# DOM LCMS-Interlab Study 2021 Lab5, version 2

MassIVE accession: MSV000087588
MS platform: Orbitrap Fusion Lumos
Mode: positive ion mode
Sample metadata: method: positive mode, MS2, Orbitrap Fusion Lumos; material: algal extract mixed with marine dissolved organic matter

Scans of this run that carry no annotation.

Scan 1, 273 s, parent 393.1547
#m/e  Relative intensity
375.146  80
361.176  29
361.139  100
357.133  40
347.150  43
347.112  36
333.146  31
333.134  29
333.097  31
329.138  48
315.123  52
301.143  39
301.107  29
297.112  41
287.128  57
287.091  34
283.133  28
273.112  42
269.117  50
269.080  28
259.097  28
257.117  30
255.101  50
245.117  30
243.101  30
241.122  33
241.086  31
231.101  36
229.086  31
227.106  47
215.106  30
213.091  37
201.091  29
199.112  29
185.096  31
173.096  38

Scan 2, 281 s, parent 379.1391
#m/e  Relative intensity
379.141  100
361.167  22
361.129  44
347.160  28
347.124  38
343.155  20
343.118  24
333.133  35
319.118  26
315.123  35
301.144  18
301.107  35
287.128  28
287.091  24
283.096  24
273.112  43
269.117  26
259.096  25
255.138  18
255.102  33
245.117  24
241.086  30
231.101  23
229.122  22
229.086  20
227.107  26
217.086  19
215.107  18
213.091  29
203.107  18
201.091  21
199.112  21
199.075  22
189.091  21
185.096  18
161.096  19

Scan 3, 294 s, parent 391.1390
#m/e  Relative intensity
391.141  100
373.167  23
373.129  37
359.159  14
359.122  17
359.118  15
345.171  17
345.133  33
331.155  18
331.118  33
327.159  15
327.123  24
317.139  15
313.144  17
313.107  28
299.128  24
299.091  14
285.148  14
285.112  28
271.133  18
271.096  29
269.117  15
267.138  14
267.101  21
257.117  24
257.081  14
255.101  13
253.122  16
253.086  17
243.102  22
241.122  14
239.106  23
227.107  16
225.091  21
215.106  16
213.091  15

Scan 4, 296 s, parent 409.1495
#m/e  Relative intensity
409.151  100
391.178  26
391.141  53
377.171  30
377.133  37
373.165  22
373.128  36
363.144  40
359.113  35
349.129  25
345.134  39
331.118  46
317.139  25
317.102  22
313.143  23
313.107  30
303.123  34
299.128  24
299.091  24
289.107  29
285.112  41
271.133  21
271.096  35
267.102  24
257.117  35
243.101  32
241.122  23
231.101  23
229.086  28
227.107  24
225.091  29
217.086  23
215.107  26
213.091  21
201.091  23
189.091  23

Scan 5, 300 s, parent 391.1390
#m/e  Relative intensity
391.141  100
373.167  33
373.130  34
359.159  21
359.122  18
359.113  19
355.154  14
355.118  15
345.171  14
345.134  32
331.155  16
331.117  24
327.159  16
327.123  19
317.139  16
313.144  22
313.107  23
303.123  18
299.128  23
285.149  16
285.112  34
273.935  24
271.133  16
271.096  19
267.102  21
257.117  21
257.081  15
253.122  16
243.102  22
241.122  16
239.107  19
227.106  17
225.091  21
215.107  17
211.112  15
197.096  14

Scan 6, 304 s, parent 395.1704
#m/e  Relative intensity
395.176  100
377.160  79
377.124  63
363.155  62
363.108  49
359.149  51
349.128  55
345.097  42
335.113  61
331.154  69
317.138  70
317.102  75
303.123  51
299.128  67
299.091  42
289.107  58
285.112  44
275.091  45
271.133  45
271.096  60
261.112  42
257.117  53
257.081  50
247.097  38
245.117  41
243.102  56
239.106  39
229.122  43
229.086  56
227.106  43
215.107  54
213.091  39
201.091  46
175.075  38
173.096  43
109.065  38

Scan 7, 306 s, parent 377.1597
#m/e  Relative intensity
377.162  100
359.150  38
359.112  15
345.146  15
345.097  16
341.138  18
331.154  31
331.117  27
317.139  26
317.102  29
313.144  30
299.128  32
299.091  23
285.112  27
281.117  15
271.133  25
271.096  25
257.117  27
257.081  20
253.122  24
243.101  28
241.122  17
239.106  26
229.122  19
229.086  20
227.106  20
225.127  16
225.091  17
215.107  21
213.091  15
211.112  22
201.091  16
199.112  15
197.096  18
189.091  16
185.096  16

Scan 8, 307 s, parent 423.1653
#m/e  Relative intensity
423.168  100
405.192  21
405.157  57
405.120  21
391.148  45
391.104  16
387.144  22
377.160  25
373.130  34
363.145  29
359.149  33
345.133  44
345.097  23
331.118  20
327.123  29
317.138  24
317.101  23
313.144  21
313.107  23
299.128  33
285.112  31
271.133  19
271.096  26
267.102  21
257.117  18
243.101  21
241.086  17
231.101  20
227.106  21
215.070  22
213.091  16
189.091  19
187.075  17
179.070  19
163.075  20
161.096  17

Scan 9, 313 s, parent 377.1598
#m/e  Relative intensity
377.161  100
359.149  57
359.112  19
345.134  24
341.139  21
331.154  43
331.118  29
317.139  28
317.102  30
313.143  36
313.107  17
303.123  18
299.128  37
299.091  22
289.107  19
285.112  34
281.117  18
271.133  37
271.097  36
257.117  34
257.081  25
255.101  17
253.122  29
243.101  31
239.107  23
229.086  25
227.106  21
225.127  19
225.091  26
215.107  24
213.091  21
201.091  20
197.096  22
185.096  22
175.075  18
173.096  19

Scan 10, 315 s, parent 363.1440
#m/e  Relative intensity
363.146  100
345.171  28
345.134  52
331.130  35
327.124  21
317.139  48
317.103  19
315.065  20
303.124  51
299.129  35
289.108  20
285.149  22
285.113  45
275.128  25
271.133  28
271.097  24
267.102  22
259.133  22
257.118  49
257.081  21
243.139  23
243.102  41
239.107  29
229.123  31
229.086  28
225.091  22
215.107  44
211.112  26
201.092  25
199.112  21
197.096  23
187.076  19
185.097  21
183.117  22
157.102  22
144.066  20

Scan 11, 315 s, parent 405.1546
#m/e  Relative intensity
405.157  100
387.182  16
387.145  34
373.131  21
369.134  12
359.149  30
355.118  16
345.134  26
345.097  11
341.138  20
327.159  14
327.123  28
313.144  16
313.108  13
309.112  17
299.128  26
299.091  12
285.149  12
285.112  22
283.133  13
281.117  19
271.133  13
271.096  12
267.101  17
257.117  16
255.138  13
255.101  11
253.122  16
243.101  13
239.106  20
227.107  15
225.091  12
213.091  12
211.112  12
199.112  12
175.075  12

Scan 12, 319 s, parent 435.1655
#m/e  Relative intensity
435.168  100
417.195  13
417.157  32
403.183  10
403.144  26
399.145  16
389.161  20
389.124  11
385.129  17
375.146  14
375.107  11
371.149  16
357.134  24
357.097  12
353.139  10
343.155  10
343.118  16
339.160  9
339.123  15
329.139  17
325.144  10
325.107  11
311.128  14
299.128  10
297.149  9
297.112  20
287.091  9
283.133  15
283.097  10
273.112  11
269.117  19
257.117  10
255.101  14
239.107  11
223.112  10
175.075  10

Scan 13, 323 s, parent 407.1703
#m/e  Relative intensity
407.172  100
389.160  48
389.125  23
375.146  23
375.109  19
371.149  20
361.164  21
361.128  24
357.134  20
357.097  16
347.150  25
347.113  26
343.154  24
343.118  21
329.138  39
329.102  26
315.123  21
311.128  26
301.144  27
301.107  30
297.112  22
287.128  18
287.091  15
283.133  24
283.097  19
273.112  22
269.117  28
269.081  18
257.117  16
255.101  26
241.122  25
241.086  19
229.122  15
227.106  22
217.086  17
213.091  23

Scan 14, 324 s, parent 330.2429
#m/e  Relative intensity
313.144  70
313.107  49
299.091  43
285.148  86
285.112  92
271.133  100
271.096  95
257.117  88
257.080  44
253.122  52
253.086  56
243.138  60
243.101  77
239.143  42
239.106  79
230.186  41
229.122  51
229.086  57
227.106  47
225.127  62
225.091  77
215.106  54
211.111  80
211.075  45
201.091  64
199.111  44
197.132  45
197.096  72
185.096  48
183.117  52
183.080  44
145.101  38
143.085  42
119.085  38
109.065  50
83.049  41

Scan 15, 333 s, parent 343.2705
#m/e  Relative intensity
343.270  100
325.259  14
325.143  13
311.129  9
297.148  14
297.112  7
283.133  17
283.096  13
269.117  11
265.122  10
255.137  10
255.101  13
251.106  9
241.122  10
241.085  8
239.106  8
237.127  9
237.090  11
233.080  7
227.106  10
223.111  10
211.111  8
210.160  14
209.132  8
209.096  11
205.085  9
197.096  8
195.116  8
191.106  8
191.070  8
187.075  7
181.100  7
177.090  9
163.075  7
159.080  8
114.066  7

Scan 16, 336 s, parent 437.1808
#m/e  Relative intensity
437.184  100
419.172  67
419.134  37
405.163  52
405.118  36
401.159  33
391.139  25
387.146  38
387.108  33
377.161  26
377.123  31
373.165  29
359.150  47
359.113  49
345.134  31
345.097  29
341.138  40
337.139  37
331.118  27
327.123  39
317.138  31
317.102  26
313.143  37
313.107  35
299.128  30
299.091  34
285.112  37
281.117  30
271.133  25
271.096  40
257.117  26
243.101  25
239.106  28
227.107  32
225.090  24
201.091  25

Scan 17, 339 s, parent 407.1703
#m/e  Relative intensity
407.172  100
389.161  38
389.124  20
375.146  33
375.108  27
371.149  24
361.165  36
361.128  19
357.134  24
347.150  37
347.113  27
343.154  34
329.139  43
329.102  26
315.123  26
311.128  23
301.143  25
301.107  35
297.112  27
287.128  30
287.091  21
283.133  31
283.096  22
273.112  21
269.117  32
259.097  19
255.138  20
255.101  24
243.101  17
241.122  28
241.086  23
231.102  19
229.122  18
227.106  20
213.091  17
211.112  18

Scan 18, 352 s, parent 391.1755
#m/e  Relative intensity
391.177  100
373.165  46
373.129  22
359.159  22
359.112  20
355.154  19
345.170  28
345.133  20
341.139  18
331.154  31
331.117  26
327.159  24
327.123  19
313.143  38
313.107  30
299.128  23
299.091  25
295.133  20
285.148  23
285.112  34
281.118  18
271.133  26
271.097  25
267.138  22
267.102  23
257.117  20
253.122  25
253.086  18
243.102  29
239.107  25
229.122  18
227.107  20
225.127  20
225.091  21
211.112  18
163.086  20

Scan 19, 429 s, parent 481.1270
#m/e  Relative intensity
481.127  100
463.197  15
449.182  9
449.144  13
446.188  8
431.170  14
431.133  8
421.149  8
413.159  8
403.175  11
403.140  9
385.163  9
371.148  8
343.155  8
325.143  8
287.200  12
175.111  9
173.096  8
171.116  8
165.091  8
159.117  13
157.101  8
145.101  14
135.080  11
133.101  14
131.085  12
123.080  9
121.101  10
119.085  14
107.085  10
105.070  10
95.085  15
93.070  18
91.054  11
89.042  19
81.070  13

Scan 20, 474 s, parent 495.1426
#m/e  Relative intensity
495.143  100
463.197  9
463.161  8
445.186  13
445.149  7
417.156  7
403.176  7
385.165  9
287.201  8
213.127  7
187.112  8
187.078  18
185.096  8
179.106  9
173.132  8
171.116  7
159.117  7
147.080  11
145.101  7
143.052  7
135.080  7
133.101  15
131.085  10
127.057  10
121.101  10
119.085  12
117.070  8
109.101  8
107.085  10
105.070  13
95.085  10
95.049  8
93.070  11
91.054  8
81.070  10
79.054  13

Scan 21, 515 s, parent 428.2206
#m/e  Relative intensity
411.216  100
411.181  82
397.201  62
397.165  94
383.186  47
379.191  37
373.160  76
369.207  73
369.170  87
355.154  53
351.195  38
351.160  91
341.176  48
337.180  52
337.144  52
323.164  50
309.148  65
295.133  42
291.138  37
281.154  38
267.138  51
245.117  42
223.112  37
201.127  38
175.112  38
165.091  36
149.096  42
147.080  38
135.080  37
125.096  36
119.085  39
109.065  51
107.085  56
105.070  45
99.044  45
83.049  44

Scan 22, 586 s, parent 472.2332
#m/e  Relative intensity
472.236  100
455.243  12
454.263  11
454.224  14
440.211  17
423.239  6
422.201  6
405.263  11
405.227  6
373.202  6
285.148  6
223.132  7
190.086  7
187.111  7
185.096  6
159.080  6
157.101  6
149.096  6
135.080  9
133.101  11
131.085  7
125.096  6
123.117  7
123.080  7
121.101  10
119.085  8
115.075  6
113.059  6
111.080  6
109.101  12
109.065  9
107.085  11
97.064  6
95.085  11
95.049  7
81.070  8

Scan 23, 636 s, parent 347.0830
#m/e  Relative intensity
347.083  100
332.059  3
329.247  3
329.211  1
319.262  2
315.195  4
305.035  1
297.185  1
287.200  2
251.143  3
248.155  2
237.127  2
233.132  2
223.111  2
219.116  2
173.132  1
161.096  1
159.117  1
157.101  1
147.116  1
145.101  1
137.096  1
135.117  2
133.101  2
123.116  1
123.080  1
121.101  2
119.085  1
109.101  3
107.085  2
95.085  3
93.070  1
83.049  1
81.070  2
69.070  3
67.054  1

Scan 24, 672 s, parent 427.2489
#m/e  Relative intensity
427.248  100
409.275  7
328.831  4
315.120  5
252.782  4
250.135  5
159.117  5
137.132  5
135.117  4
133.101  8
129.055  5
123.117  6
121.101  9
115.021  4
111.044  4
109.101  5
107.085  5
106.137  4
97.101  6
95.085  8
95.049  4
90.105  4
85.101  6
83.085  5
81.070  7
75.014  4
71.085  7
69.070  6

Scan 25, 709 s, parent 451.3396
#m/e  Relative intensity
451.339  100
440.899  3
260.289  3
191.910  3
161.096  3
119.087  3
109.101  3
105.070  2
81.900  2
80.919  2

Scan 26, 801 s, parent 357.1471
#m/e  Relative intensity
357.147  100
260.084  7
229.939  6
122.969  7
66.919  7
